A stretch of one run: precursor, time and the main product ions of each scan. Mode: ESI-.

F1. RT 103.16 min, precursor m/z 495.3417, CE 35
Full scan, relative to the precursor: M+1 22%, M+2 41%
153.0017, 0.03
166.9143, 0.03
240.9663, 0.07
253.2716, 0.04
337.3291, 0.04
381.2981, 0.04
409.7984, 0.11
414.1838, 0.04
423.4458, 0.28
431.0664, 0.84
433.4320, 0.32
436.6893, 0.03
438.4325, 0.04
441.3272, 0.07
449.3809, 0.03
450.3861, 0.07
451.3413, 0.17
452.4295, 0.04
453.7076, 0.03
457.2050, 0.08
459.2829, 0.15
468.5674, 0.07
476.5077, 0.11
477.4522, 1.00
478.6743, 0.24
479.3193, 0.39
480.2215, 0.12
493.4800, 0.04

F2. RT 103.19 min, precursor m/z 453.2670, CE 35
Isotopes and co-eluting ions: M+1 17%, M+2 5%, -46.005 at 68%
407.3904, 1.00
408.4477, 0.94
435.1253, 0.08
436.1632, 0.04

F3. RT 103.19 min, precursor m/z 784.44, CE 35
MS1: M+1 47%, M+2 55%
439.2893, 0.03
452.8386, 0.02
454.2067, 1.00
729.8193, 0.03
746.3304, 0.02
748.0154, 0.05
748.6601, 0.24

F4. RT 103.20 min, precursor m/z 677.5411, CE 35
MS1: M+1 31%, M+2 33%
247.2329, 0.16
253.2012, 0.09
322.9661, 0.15
337.0557, 0.11
357.3538, 0.14
409.6846, 0.18
473.6901, 0.12
519.7285, 0.10
546.7363, 0.13
575.2796, 0.12
577.7073, 0.31
588.0369, 0.16
595.2883, 0.36
605.5709, 0.64
607.4489, 0.09
609.9310, 0.28
615.5191, 0.15
616.5566, 0.99
618.1205, 0.24
620.0225, 0.39
621.5273, 0.32
623.7988, 0.23
633.3918, 1.00
634.8666, 0.19
635.6494, 0.30
643.3425, 0.74
661.1385, 0.83
661.8874, 0.95

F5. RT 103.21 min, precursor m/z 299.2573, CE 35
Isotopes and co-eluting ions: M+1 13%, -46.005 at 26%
185.0041, 0.03
237.2075, 0.03
238.1209, 0.02
239.1737, 0.06
241.2799, 0.02
253.2700, 1.00
255.2018, 0.23
281.2390, 0.31
283.1469, 0.08

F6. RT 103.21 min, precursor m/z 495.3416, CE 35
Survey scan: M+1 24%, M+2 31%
208.9136, 0.06
211.1590, 0.04
224.9422, 0.02
226.9012, 0.04
245.1894, 0.03
253.2222, 0.04
299.9840, 0.03
315.0887, 0.21
395.4576, 0.03
407.2802, 0.05
409.9328, 0.05
410.8899, 0.04
421.4221, 0.02
427.2971, 0.04
431.1378, 0.69
432.7512, 0.09
433.4004, 0.38
434.1594, 0.05
437.3362, 0.09
449.3867, 0.18
450.6804, 0.03
451.6556, 0.10
459.3766, 0.04
477.4536, 1.00
478.4701, 0.33
479.3176, 0.45
486.0358, 0.04
493.4453, 0.04

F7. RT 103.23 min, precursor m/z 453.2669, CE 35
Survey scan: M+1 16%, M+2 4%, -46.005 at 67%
407.3497, 1.00
435.0182, 0.05

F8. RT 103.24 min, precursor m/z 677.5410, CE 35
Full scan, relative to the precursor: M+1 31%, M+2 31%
290.9661, 0.16
325.3590, 0.20
347.1088, 0.30
351.2454, 0.20
431.4160, 0.23
531.5705, 0.27
551.1359, 0.18
563.7349, 0.24
575.4835, 0.29
588.7707, 0.23
595.7042, 0.32
597.6773, 0.17
599.3758, 0.17
600.0057, 0.16
601.1355, 0.15
605.8450, 0.26
616.5579, 0.34
618.0932, 0.34
619.0073, 0.32
625.1614, 0.23
633.2934, 0.16
634.8419, 0.24
635.7726, 0.27
641.2839, 0.45
643.6329, 0.58
647.5264, 0.32
660.8378, 1.00
661.5571, 0.62

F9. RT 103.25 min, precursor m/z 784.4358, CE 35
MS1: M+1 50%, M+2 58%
439.4476, 0.03
454.2729, 1.00
729.6298, 0.04
739.5783, 0.04
748.5933, 0.26

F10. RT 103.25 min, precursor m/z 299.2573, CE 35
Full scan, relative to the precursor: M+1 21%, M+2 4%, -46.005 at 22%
179.0949, 0.02
186.0201, 0.03
237.2062, 0.04
239.1705, 0.02
253.2780, 1.00
254.2762, 0.04
255.1887, 0.20
263.2448, 0.03
281.3097, 0.37
283.1397, 0.04

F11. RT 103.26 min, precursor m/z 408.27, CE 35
389.3492, 0.90
390.3460, 1.00

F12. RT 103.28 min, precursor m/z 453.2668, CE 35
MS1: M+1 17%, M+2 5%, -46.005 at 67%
407.3396, 1.00
435.1879, 0.05

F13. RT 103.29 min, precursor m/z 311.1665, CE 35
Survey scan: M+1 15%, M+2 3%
170.0413, 0.06
183.0762, 1.00
184.0258, 0.12
197.0715, 0.14
198.1259, 0.08
212.1871, 0.03
225.1011, 0.04
239.2050, 0.06
247.3025, 0.05
253.1024, 0.02
254.1306, 0.02
267.2772, 0.04
293.2492, 0.09

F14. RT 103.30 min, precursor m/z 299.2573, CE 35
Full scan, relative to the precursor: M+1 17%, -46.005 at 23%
185.9017, 0.04
205.1703, 0.03
241.0922, 0.03
253.2700, 1.00
255.1802, 0.17
267.0556, 0.02
281.3343, 0.33
283.1315, 0.04

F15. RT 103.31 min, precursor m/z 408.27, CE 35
389.3868, 1.00
390.3476, 0.86

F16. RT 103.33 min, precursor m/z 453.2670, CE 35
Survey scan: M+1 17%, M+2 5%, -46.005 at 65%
407.3323, 1.00
435.2478, 0.04

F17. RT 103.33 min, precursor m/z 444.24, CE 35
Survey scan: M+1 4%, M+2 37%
179.0345, 0.19
195.1489, 0.05
229.1198, 0.08
241.1524, 0.13
277.1917, 0.06
312.8807, 0.07
338.2240, 0.12
339.2767, 0.10
353.1713, 0.28
354.2638, 0.15
364.1745, 0.12
387.3293, 1.00
388.4171, 0.28
399.3983, 0.21
400.4121, 0.26
401.3210, 0.11
402.2458, 0.06
407.4752, 0.79
408.4520, 0.15
409.3383, 0.06
413.2129, 0.04
415.5122, 0.07
416.3964, 0.09
425.5071, 0.14
426.7847, 0.19
427.4934, 0.09
428.8325, 0.06
440.2131, 0.05

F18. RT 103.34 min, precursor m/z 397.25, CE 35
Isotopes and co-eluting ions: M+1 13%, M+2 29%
114.9821, 0.04
241.1954, 0.03
243.2695, 0.04
267.1062, 0.03
285.3261, 0.02
323.3394, 0.05
335.3858, 0.12
337.3272, 0.06
339.3078, 0.28
343.3073, 1.00
351.3401, 0.02
356.1587, 0.05
378.4566, 0.12
379.2997, 0.59

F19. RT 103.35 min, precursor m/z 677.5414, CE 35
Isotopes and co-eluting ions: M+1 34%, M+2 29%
213.1886, 0.10
299.8212, 0.22
303.2831, 0.09
398.2852, 0.09
411.3040, 0.06
464.2515, 0.07
477.0673, 0.14
518.2286, 0.09
557.8235, 0.14
577.2632, 0.07
588.2175, 0.14
589.0883, 0.10
591.3058, 0.33
597.7110, 0.11
599.4437, 0.12
604.2128, 0.06
618.0551, 0.17
620.4352, 0.15
624.4268, 0.31
631.7036, 0.31
632.6074, 0.10
635.2077, 0.40
642.2559, 0.89
659.6590, 0.50
660.7709, 1.00
661.7342, 0.48
663.8455, 0.08
672.6587, 0.21

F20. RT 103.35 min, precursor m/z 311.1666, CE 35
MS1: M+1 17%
170.0587, 0.03
183.0512, 1.00
183.9731, 0.13
197.0083, 0.14
198.0047, 0.03
211.9924, 0.03
239.2562, 0.03
247.2511, 0.04
249.1859, 0.02
265.1359, 0.03
267.2007, 0.04
293.3019, 0.08

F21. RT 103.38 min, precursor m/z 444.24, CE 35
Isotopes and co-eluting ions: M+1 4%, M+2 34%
144.1541, 0.10
173.0853, 0.04
193.0865, 0.04
236.2189, 0.08
237.0073, 0.07
248.9484, 0.05
251.2958, 0.05
283.1369, 0.06
290.1930, 0.05
331.3995, 0.04
335.2457, 0.11
339.3204, 0.04
340.6684, 0.05
348.3666, 0.05
352.7692, 0.07
353.3793, 0.22
354.2975, 0.05
373.2834, 0.05
387.4071, 0.96
388.3891, 0.42
389.3311, 0.17
398.0570, 0.04
399.2682, 0.06
400.1763, 0.11
407.3842, 1.00
408.4405, 0.43
425.4562, 0.23
426.3987, 0.07

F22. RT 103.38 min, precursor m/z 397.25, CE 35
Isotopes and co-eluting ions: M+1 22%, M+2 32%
187.2418, 0.03
249.2771, 0.03
265.2537, 0.08
285.0776, 0.05
313.2221, 0.04
323.1907, 0.07
325.3573, 1.00
335.4153, 0.04
337.1462, 0.05
341.1004, 0.04
343.2950, 0.91
349.3195, 0.07
351.2552, 0.09
352.6744, 0.11
353.2859, 0.11
358.8587, 0.02
361.2682, 0.07
379.2567, 0.26

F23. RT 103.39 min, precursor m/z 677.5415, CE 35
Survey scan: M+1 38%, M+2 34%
269.3085, 0.09
372.3333, 0.04
385.2224, 0.08
422.3760, 0.09
424.7219, 0.08
438.6753, 0.04
456.3568, 0.06
489.4774, 0.12
522.9491, 0.06
526.5248, 0.18
542.4594, 0.11
561.2328, 0.05
590.3758, 0.08
597.8648, 0.27
602.6078, 0.05
606.3630, 0.07
610.4429, 0.04
615.9835, 1.00
616.9167, 0.33
620.6080, 0.24
622.4483, 0.12
632.2781, 0.12
633.7131, 0.56
641.5449, 0.08
642.3973, 0.06
648.5806, 0.11
659.7521, 0.34
661.3793, 0.14

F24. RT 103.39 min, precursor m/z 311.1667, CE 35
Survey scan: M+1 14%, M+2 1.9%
170.0067, 0.03
182.9861, 1.00
184.0384, 0.19
197.0530, 0.13
198.1845, 0.04
212.0617, 0.02
225.1606, 0.04
226.0916, 0.02
239.1443, 0.05
240.0396, 0.03
247.3067, 0.06
249.3010, 0.03
253.1416, 0.02
267.2795, 0.06
293.3255, 0.09

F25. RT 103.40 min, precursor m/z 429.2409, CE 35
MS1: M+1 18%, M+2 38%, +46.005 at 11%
161.8800, 0.07
179.1189, 0.23
205.1684, 0.07
261.1137, 0.04
267.1315, 0.04
279.0875, 0.10
323.1794, 0.08
325.3524, 0.07
339.3499, 0.99
341.3633, 1.00
347.2524, 0.06
355.3346, 0.11
357.3953, 0.28
366.0559, 0.04
367.3853, 0.09
371.4001, 0.33
372.3422, 0.12
374.4313, 0.09
383.0467, 0.10
385.3358, 0.39
386.2581, 0.07
387.3462, 0.09
393.4149, 0.08
396.1263, 0.10
410.7047, 0.08
411.3403, 0.68
413.3192, 0.07
414.4895, 0.05

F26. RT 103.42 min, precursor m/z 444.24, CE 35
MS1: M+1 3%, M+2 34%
130.8686, 0.13
137.1198, 0.04
171.1040, 0.07
179.1530, 0.08
229.1300, 0.05
263.3323, 0.05
298.3554, 0.06
302.2884, 0.05
313.2023, 0.08
335.3002, 0.06
336.1515, 0.09
337.2552, 0.04
355.3508, 0.05
369.1923, 0.14
372.4587, 0.27
381.6959, 0.21
387.3231, 1.00
388.4353, 0.27
389.3826, 0.41
390.3877, 0.13
398.0554, 0.12
406.3750, 0.05
407.6601, 0.69
408.4131, 0.08
414.2636, 0.08
416.4455, 0.08
424.9290, 0.05
427.4151, 0.10

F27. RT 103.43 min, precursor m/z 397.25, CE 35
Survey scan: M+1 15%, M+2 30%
211.1740, 0.03
239.1750, 0.04
265.3073, 0.02
298.0280, 0.04
303.1953, 0.11
312.3538, 0.06
315.6739, 0.03
321.1588, 0.03
323.3662, 0.03
325.4040, 0.93
339.3033, 0.15
343.2754, 1.00
353.3144, 0.17
355.7469, 0.03
361.2852, 0.04
379.3353, 0.34
380.3108, 0.06

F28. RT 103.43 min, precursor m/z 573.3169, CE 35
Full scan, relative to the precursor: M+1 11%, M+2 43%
519.4538, 1.00
555.5626, 0.03

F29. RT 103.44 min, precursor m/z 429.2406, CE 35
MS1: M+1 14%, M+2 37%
135.1015, 0.04
161.8030, 0.04
170.9809, 0.09
175.8333, 0.06
176.9392, 0.06
178.9570, 0.11
196.9365, 0.04
280.2728, 0.07
294.1000, 0.05
305.0227, 0.03
333.1161, 0.04
339.3163, 0.71
341.3782, 1.00
349.2937, 0.04
355.0609, 0.12
368.3181, 0.08
371.1090, 0.13
372.2246, 0.04
374.9437, 0.04
386.1616, 0.07
388.3587, 0.06
393.3643, 0.09
409.1313, 0.04
410.3418, 0.13
411.2152, 0.71
412.1410, 0.06
413.3658, 0.12
414.1885, 0.05

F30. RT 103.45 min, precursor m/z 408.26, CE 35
389.3467, 1.00
390.3559, 0.94

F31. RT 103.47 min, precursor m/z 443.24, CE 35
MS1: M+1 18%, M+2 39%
150.9907, 0.07
169.0053, 0.04
183.0797, 0.03
223.2719, 0.05
227.1412, 0.06
241.0823, 0.06
244.7931, 0.06
250.1605, 0.05
255.2920, 0.04
257.2843, 0.07
262.3027, 0.04
277.1050, 0.20
292.9579, 0.05
296.9692, 0.04
335.1135, 0.13
337.2460, 0.14
353.2259, 0.29
383.7325, 0.04
386.7540, 0.05
387.3934, 0.56
396.7114, 0.05
397.3719, 0.07
399.4782, 0.32
405.7539, 0.07
407.3614, 1.00
424.5165, 0.17
425.4187, 0.07
426.8907, 0.03

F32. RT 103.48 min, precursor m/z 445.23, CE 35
147.1363, 0.35
165.1364, 0.22
180.1342, 0.11
317.0027, 0.13
321.2689, 0.17
335.2045, 0.17
339.2480, 0.21
341.0602, 0.18
342.1176, 0.17
345.1575, 0.12
355.3399, 0.41
357.2096, 0.37
375.0409, 0.20
381.0935, 1.00
387.3066, 0.47
388.2480, 0.31
389.3709, 0.41
397.6520, 0.18
399.0685, 0.23
401.1268, 0.57
403.2636, 0.10
407.2342, 0.76
408.3598, 0.32
409.2530, 0.29
414.9805, 0.24
426.8750, 0.46
427.4791, 0.52
435.0777, 0.18

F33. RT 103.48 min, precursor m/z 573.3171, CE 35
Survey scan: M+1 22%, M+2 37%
519.4452, 1.00
537.0870, 0.03
555.7328, 0.03

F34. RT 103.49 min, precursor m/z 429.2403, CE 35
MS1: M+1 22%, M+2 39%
159.8600, 0.03
161.8161, 0.06
178.9947, 0.26
239.0903, 0.02
246.2266, 0.05
263.2564, 0.09
285.0440, 0.10
295.2507, 0.03
299.0330, 0.04
301.2011, 0.07
339.2169, 0.80
340.3978, 0.04
341.3249, 1.00
343.0283, 0.18
349.3857, 0.05
357.3383, 0.23
369.0823, 0.04
371.2360, 0.30
372.1628, 0.18
373.0151, 0.06
374.9473, 0.06
391.3140, 0.06
393.4401, 0.03
396.2906, 0.09
411.3172, 0.85
412.6775, 0.05
413.3856, 0.04
413.9964, 0.07

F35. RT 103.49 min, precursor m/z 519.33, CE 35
264.9829, 0.17
266.1793, 0.03
463.3322, 0.09
465.3210, 0.16
475.3442, 0.34
476.3846, 0.14
499.4135, 0.04
501.4542, 1.00
502.4860, 0.37
503.4407, 0.51
504.5217, 0.11

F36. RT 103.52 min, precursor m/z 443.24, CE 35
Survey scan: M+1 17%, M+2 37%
154.8189, 0.06
197.2520, 0.08
243.1444, 0.06
259.1678, 0.09
269.2563, 0.07
285.2394, 0.08
289.1748, 0.06
329.2203, 0.06
335.3268, 0.20
337.2681, 0.22
339.1922, 0.17
341.2255, 0.07
353.4096, 0.89
355.1628, 0.18
381.3452, 0.19
382.3983, 0.16
383.3385, 0.05
385.2834, 0.12
387.4164, 0.91
389.3048, 0.46
398.3663, 0.09
399.4203, 0.16
400.2450, 0.06
405.2477, 0.05
407.3676, 1.00
415.8553, 0.12
424.0491, 0.07
425.3415, 0.55

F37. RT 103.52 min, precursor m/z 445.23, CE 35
187.1548, 0.05
235.2650, 0.05
265.1169, 0.11
327.6552, 0.17
328.3890, 0.15
335.2136, 0.08
337.6555, 0.17
353.3443, 0.33
354.3993, 0.06
372.4175, 0.05
373.4359, 0.19
376.2406, 0.10
381.0849, 1.00
383.3115, 0.07
387.7456, 0.27
388.4361, 0.28
389.3712, 0.20
399.3126, 0.23
400.8646, 0.17
403.4880, 0.10
407.1880, 0.18
408.4111, 0.59
409.2804, 0.43
410.3734, 0.06
411.3682, 0.09
426.6791, 0.25
427.3722, 0.36
429.2149, 0.19

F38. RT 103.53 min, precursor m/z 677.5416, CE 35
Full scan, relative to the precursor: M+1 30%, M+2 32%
259.1517, 0.12
269.1694, 0.11
341.0659, 0.09
371.4553, 0.08
381.3816, 0.17
395.4688, 0.10
501.7356, 0.22
537.1621, 0.17
556.3625, 0.07
559.8487, 0.11
561.5037, 0.11
564.6029, 0.09
565.6121, 0.24
587.6943, 0.09
591.9136, 0.15
605.2429, 0.08
609.6408, 0.16
613.0648, 0.13
615.6727, 1.00
619.7148, 0.35
631.4269, 0.43
632.1443, 0.11
633.7681, 0.54
638.1433, 0.09
638.9785, 0.09
641.6307, 0.22
659.7009, 0.75
660.9854, 0.78

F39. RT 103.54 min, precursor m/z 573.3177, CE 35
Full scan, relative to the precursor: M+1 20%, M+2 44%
519.5593, 1.00
555.4947, 0.03

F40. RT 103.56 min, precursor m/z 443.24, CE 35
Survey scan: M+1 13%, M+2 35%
131.0568, 0.14
145.0650, 0.06
169.2037, 0.09
173.1400, 0.08
185.2115, 0.08
231.0650, 0.11
239.1494, 0.21
269.2776, 0.12
277.1135, 0.11
299.0691, 0.08
328.2621, 0.09
337.2779, 0.18
353.4148, 0.39
355.2345, 0.15
367.2911, 0.07
370.2608, 0.05
371.2138, 0.08
380.3610, 0.10
382.3920, 0.11
383.7505, 0.06
387.2987, 1.00
389.4237, 0.23
398.9654, 0.39
405.3841, 0.08
407.3955, 0.84
424.1594, 0.11
425.2803, 0.42
427.3803, 0.10

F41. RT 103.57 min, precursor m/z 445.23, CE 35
243.1949, 0.10
261.2311, 0.09
289.1295, 0.07
293.3631, 0.06
307.1059, 0.10
321.3676, 0.09
323.2559, 0.11
325.2310, 0.13
337.2098, 0.16
339.1867, 0.16
353.1815, 0.14
361.3692, 0.06
371.3501, 0.19
372.4080, 0.08
377.1014, 0.11
380.7488, 1.00
381.4078, 0.33
382.3607, 0.15
387.3542, 0.07
390.3883, 0.09
399.1309, 0.16
400.4079, 0.10
401.3523, 0.54
407.2850, 0.09
408.3823, 0.10
409.2562, 0.27
426.7858, 0.30
428.5197, 0.08

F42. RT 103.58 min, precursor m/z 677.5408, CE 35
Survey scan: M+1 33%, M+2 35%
283.1050, 0.07
381.8362, 0.07
417.4637, 0.11
487.6611, 0.10
511.1008, 0.08
540.6248, 0.16
543.4510, 0.07
575.8351, 0.09
577.1776, 0.09
587.7254, 0.26
592.9996, 0.19
603.5266, 0.30
613.1384, 0.15
614.9492, 0.07
615.7028, 0.38
616.9930, 0.25
617.7723, 0.12
621.2017, 0.06
623.4095, 0.41
631.7248, 0.65
633.5835, 0.66
635.8785, 0.08
639.7497, 0.16
641.2529, 0.58
642.2830, 0.13
650.8002, 0.15
659.5157, 1.00
660.1921, 0.45

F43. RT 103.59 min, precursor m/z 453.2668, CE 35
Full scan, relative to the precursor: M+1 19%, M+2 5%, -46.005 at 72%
407.3529, 0.60
408.4564, 1.00
435.0440, 0.03
435.9189, 0.09

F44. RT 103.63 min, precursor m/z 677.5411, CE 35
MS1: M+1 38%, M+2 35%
238.9762, 0.08
311.0573, 0.14
425.1813, 0.09
443.0198, 0.04
469.2619, 0.17
484.2034, 0.07
485.2473, 0.06
506.0059, 0.06
523.6542, 0.06
549.3724, 0.05
570.6422, 0.05
571.5101, 0.11
575.7093, 0.07
589.6810, 0.09
593.4622, 0.10
598.6603, 0.07
605.1046, 0.36
607.9277, 0.05
616.7802, 0.42
619.6614, 0.04
625.1786, 0.38
627.9583, 0.15
633.1130, 0.07
640.2072, 0.05
643.1572, 0.12
643.9766, 0.06
661.5820, 1.00
662.5909, 0.06

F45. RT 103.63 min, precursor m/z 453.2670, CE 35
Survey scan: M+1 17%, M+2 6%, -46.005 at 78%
407.3622, 0.65
408.3974, 1.00
435.2004, 0.07
436.1270, 0.04

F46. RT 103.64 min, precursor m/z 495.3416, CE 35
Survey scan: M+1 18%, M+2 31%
197.0730, 0.10
213.2724, 0.05
226.9358, 0.03
259.1608, 0.08
272.3167, 0.03
291.1061, 0.05
326.0644, 0.09
333.7060, 0.05
347.2354, 0.05
393.1401, 0.13
422.3202, 0.06
423.3342, 0.03
431.0104, 0.82
435.2760, 0.04
437.7543, 0.13
442.6960, 0.03
448.8629, 0.04
451.4559, 0.21
457.3357, 0.24
459.3352, 0.23
463.2597, 0.03
476.4691, 0.37
477.4305, 1.00
478.4098, 0.51
479.3012, 0.35
480.4105, 0.09
481.4065, 0.07
495.3399, 0.07

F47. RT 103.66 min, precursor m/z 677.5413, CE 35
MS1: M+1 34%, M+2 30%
311.3641, 0.32
325.1678, 0.39
329.2781, 0.17
337.0544, 0.15
379.2794, 0.24
395.3439, 0.14
433.3682, 0.32
439.2707, 0.10
453.4271, 0.20
465.4547, 0.97
503.2255, 0.07
528.5726, 0.13
565.3153, 0.32
573.4152, 0.18
583.6871, 0.12
584.6647, 0.10
591.6462, 0.20
592.4175, 0.21
598.2972, 0.17
614.3682, 0.14
616.5696, 0.29
619.7251, 0.10
633.1889, 0.36
634.5707, 0.27
640.9401, 0.29
641.9786, 0.33
661.6064, 1.00
663.3281, 0.30

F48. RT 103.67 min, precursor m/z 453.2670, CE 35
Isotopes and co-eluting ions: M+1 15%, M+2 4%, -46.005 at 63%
407.4124, 0.87
408.3782, 1.00
435.1766, 0.08
436.1764, 0.03

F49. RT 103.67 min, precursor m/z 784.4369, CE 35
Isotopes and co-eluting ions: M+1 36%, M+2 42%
439.3772, 0.03
454.2379, 1.00
729.8389, 0.06
740.5323, 0.02
748.5751, 0.20

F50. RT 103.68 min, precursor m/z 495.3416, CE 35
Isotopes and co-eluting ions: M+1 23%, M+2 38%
193.0709, 0.04
240.8981, 0.05
242.9608, 0.05
253.2131, 0.05
262.7640, 0.04
315.2709, 0.11
318.3188, 0.08
359.0678, 0.06
363.6889, 0.05
389.3811, 0.06
425.2850, 0.07
431.0809, 0.77
433.7225, 0.15
437.2777, 0.21
439.1298, 0.13
443.2401, 0.05
449.1249, 0.11
450.6686, 0.04
451.8067, 0.13
459.3783, 0.26
460.2799, 0.03
465.3490, 0.09
466.5073, 0.11
476.3832, 0.42
477.4452, 1.00
478.4117, 0.55
479.3410, 0.35
480.4104, 0.04

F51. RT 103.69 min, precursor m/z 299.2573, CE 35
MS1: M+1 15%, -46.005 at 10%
113.0288, 0.04
128.8506, 0.08
136.8629, 0.07
157.9964, 0.06
183.0312, 0.12
185.0726, 0.05
186.0248, 0.07
205.2138, 0.03
208.9874, 0.05
213.1414, 0.09
218.9315, 0.03
229.2722, 0.03
236.9511, 0.06
255.2294, 0.44
255.9507, 0.02
257.1650, 0.04
263.2444, 0.09
281.2717, 1.00
282.3500, 0.16
283.3534, 0.11

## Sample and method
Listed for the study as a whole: food metagenome, blank sample
Mass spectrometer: LTQ-FT (Thermo Fisher Scientific)
Sample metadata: organism: food metagenome; food: Liquid milk
Study: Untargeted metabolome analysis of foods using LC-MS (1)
